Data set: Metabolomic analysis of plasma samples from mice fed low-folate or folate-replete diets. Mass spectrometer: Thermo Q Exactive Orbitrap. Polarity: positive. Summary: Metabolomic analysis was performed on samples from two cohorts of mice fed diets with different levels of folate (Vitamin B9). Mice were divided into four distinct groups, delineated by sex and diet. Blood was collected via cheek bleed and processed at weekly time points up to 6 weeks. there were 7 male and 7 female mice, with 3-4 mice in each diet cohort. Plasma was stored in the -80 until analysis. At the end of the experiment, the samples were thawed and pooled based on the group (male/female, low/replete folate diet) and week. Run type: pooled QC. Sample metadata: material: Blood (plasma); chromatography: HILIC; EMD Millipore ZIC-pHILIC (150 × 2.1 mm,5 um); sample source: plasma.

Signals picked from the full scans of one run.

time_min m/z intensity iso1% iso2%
14.19 910.461 6.7e4 - -
14.19 396.214 6.4e4 - -
14.21 219.083 1.3e5 - -
14.21 184.130 1.3e5 - -
14.21 137.106 1.2e5 - -
14.21 447.346 8.3e4 - -
14.21 135.143 6.4e4 - -
14.21 121.028 6.3e4 - -
14.23 197.101 2.7e5 - -
14.23 74.068 1.2e5 - -
14.23 853.557 1.1e5 - -
14.23 853.680 1.0e5 - -
14.23 251.047 9.0e4 - -
14.23 154.086 8.2e4 - -
14.23 244.933 7.0e4 - -
14.23 198.001 6.0e4 - -
14.25 175.059 1.5e5 - -
14.25 175.182 1.3e5 - -
14.25 138.105 1.1e5 - -
14.25 123.964 8.1e4 - -
14.25 129.066 6.2e4 - -
14.25 253.096 5.7e4 - -
14.27 175.129 1.5e5 - -
14.27 167.104 1.1e5 - -
14.27 853.494 9.6e4 - -
14.27 234.918 7.7e4 - -
14.27 213.160 5.9e4 - -
14.29 84.044 6.7e4 - -
14.31 97.040 8.8e4 - -
14.37 313.983 7.4e4 - -
14.37 150.121 6.8e4 - -
14.37 170.118 6.7e4 - -
14.37 116.115 5.9e4 - -
14.39 212.081 9.5e4 - -
14.41 135.106 9.1e4 - -
14.41 158.118 7.1e4 - -
14.41 126.066 6.6e4 - -
14.43 396.915 1.8e5 - -
14.43 212.015 1.1e5 - -
14.43 212.128 8.8e4 - -
14.43 135.060 5.8e4 - -
14.45 135.107 1.1e5 - -
14.45 353.207 6.4e4 - -
14.47 91.075 5.8e4 - -
14.47 143.082 5.0e4 - -
14.49 211.169 7.1e4 - -
14.51 769.104 5.7e4 - -
14.53 133.097 8.9e4 - -
14.53 992.046 6.2e4 - -
14.55 278.903 1.1e5 - -
14.55 100.024 6.2e4 - -
14.55 209.069 6.0e4 - -
14.57 300.885 7.5e4 - -
14.57 136.950 5.3e4 - -
14.59 166.975 5.5e4 - -
14.61 151.112 7.5e4 - -
14.65 137.106 1.1e5 - -
14.65 126.074 7.1e4 - -
14.65 154.086 6.3e4 - -
14.67 102.091 5.7e4 - -
14.71 237.196 5.9e4 - -
14.73 121.028 6.2e4 - -
14.73 213.123 5.1e4 - -
14.77 616.175 6.1e4 - -
14.79 135.097 8.7e4 - -
14.79 213.146 7.1e4 - -
14.79 203.223 5.2e4 - -
14.81 400.887 1.2e5 - -
14.85 138.055 1.8e5 - -
14.85 220.182 5.7e4 - -
14.87 100.039 6.6e4 - -
14.87 212.164 5.8e4 - -
14.89 136.950 6.5e4 - -
14.89 275.091 6.3e4 - -
14.91 420.332 6.9e4 - -
14.93 290.087 9.9e4 - -
14.93 674.231 8.8e4 - -
14.95 140.118 5.3e4 - -
14.97 129.066 9.2e4 - -
14.97 413.266 6.1e4 - -
14.99 673.229 2.4e5 - -
14.99 304.899 1.4e5 - -
14.99 212.128 6.7e4 - -
14.99 178.123 6.7e4 - -
15.01 244.933 6.5e4 - -
15.03 80.049 8.0e4 - -
15.03 109.076 6.8e4 - -
15.05 331.002 8.4e4 - -
15.05 378.901 6.6e4 - -
15.07 102.091 5.5e4 - -
15.09 212.087 2.6e5 - -
15.09 231.124 7.2e4 - -
15.11 212.081 1.3e5 - -
15.13 154.086 8.0e4 - -
15.13 213.160 6.6e4 - -
15.15 158.118 5.9e4 - -
15.17 135.107 1.1e5 - -
15.17 169.134 6.1e4 - -
15.19 156.077 1.8e5 - -
15.19 352.909 1.3e5 - -
15.19 158.081 8.4e4 - -
15.19 237.196 6.2e4 - -
15.21 150.121 9.0e4 - -
15.21 126.074 6.7e4 - -
15.23 212.085 2.7e5 - -
15.23 218.936 6.8e4 - -
15.23 99.055 6.5e4 - -
15.23 413.266 6.2e4 - -
15.23 234.918 6.0e4 - -
15.23 353.207 5.7e4 - -
15.25 318.938 9.9e4 - -
15.25 136.950 7.7e4 - -
15.25 121.028 7.2e4 - -
15.25 172.097 6.8e4 - -
15.25 203.223 5.3e4 - -
15.27 128.082 5.9e4 - -
15.29 212.109 1.2e5 - -
15.29 135.143 5.8e4 - -
15.31 163.075 9.1e4 - -
15.33 212.087 3.1e5 - -
15.33 126.066 7.3e4 - -
15.35 212.112 7.0e4 - -
15.35 178.123 6.6e4 - -
15.35 239.149 6.3e4 - -
15.35 422.869 5.1e4 - -
15.37 212.177 1.4e5 - -
15.37 81.045 6.3e4 - -
15.39 212.128 8.3e4 - -
15.39 563.996 5.7e4 - -
15.39 119.086 5.5e4 - -
15.41 213.146 6.6e4 - -
15.41 236.082 6.1e4 - -
15.41 169.134 5.8e4 - -
15.43 213.123 6.6e4 - -
15.45 234.918 8.4e4 - -
15.45 203.223 7.2e4 - -
15.47 97.040 7.8e4 - -
15.47 126.055 7.8e4 - -
15.47 211.169 6.9e4 - -
15.47 133.097 6.0e4 - -
15.49 213.094 2.2e5 - -
15.49 173.117 1.5e5 - -
15.49 198.113 7.8e4 - -
15.49 162.076 6.8e4 - -
15.49 167.034 6.0e4 - -
15.49 100.024 5.8e4 - -
15.49 122.006 5.6e4 - -
15.51 124.039 6.3e4 - -
15.53 212.012 1.4e5 - -
15.53 277.199 1.0e5 - -
15.53 234.065 5.5e4 - -
15.53 404.858 5.0e4 - -
15.57 167.107 5.5e4 - -
15.62 144.993 6.3e4 - -
15.64 130.159 1.3e5 - -
15.64 109.076 6.2e4 - -
15.64 172.097 6.1e4 - -
15.64 135.060 5.4e4 - -
15.68 306.852 9.3e4 - -
15.68 158.118 6.3e4 - -
15.68 130.050 4.7e4 - -
15.70 212.109 1.5e5 - -
15.70 219.195 9.3e4 - -
15.70 160.097 6.7e4 - -
15.70 237.196 6.7e4 - -
15.70 102.091 6.0e4 - -
15.72 212.012 1.4e5 - -
15.72 190.107 7.2e4 - -
15.72 231.124 6.8e4 - -
15.72 213.146 6.7e4 - -
15.72 257.968 6.1e4 - -
15.72 297.960 5.6e4 - -
15.74 710.784 7.0e4 - -
15.76 186.124 1.6e5 - -
15.76 135.096 1.2e5 - -
15.76 193.159 6.2e4 - -
15.76 79.021 6.1e4 - -
15.76 114.055 5.8e4 - -
15.78 229.199 5.6e4 - -
15.80 143.082 5.9e4 - -
15.82 284.870 2.7e5 - -
15.82 135.107 1.2e5 - -
15.82 150.121 6.8e4 - -
15.82 116.115 6.3e4 - -
15.84 337.899 2.4e5 - -
15.84 423.183 5.8e4 - -
15.86 212.175 1.5e5 - -
15.86 125.107 1.1e5 - -
15.86 290.905 8.0e4 - -
15.86 126.074 6.9e4 - -
15.88 261.121 2.0e5 - -
15.88 342.854 1.2e5 - -
15.88 100.024 6.6e4 - -
15.88 212.164 6.4e4 - -
15.90 176.122 6.5e4 - -
15.94 135.060 6.4e4 - -
15.94 153.091 6.1e4 - -
15.96 274.932 2.2e5 - -
15.96 127.050 6.5e4 - -
15.96 211.169 6.3e4 - -
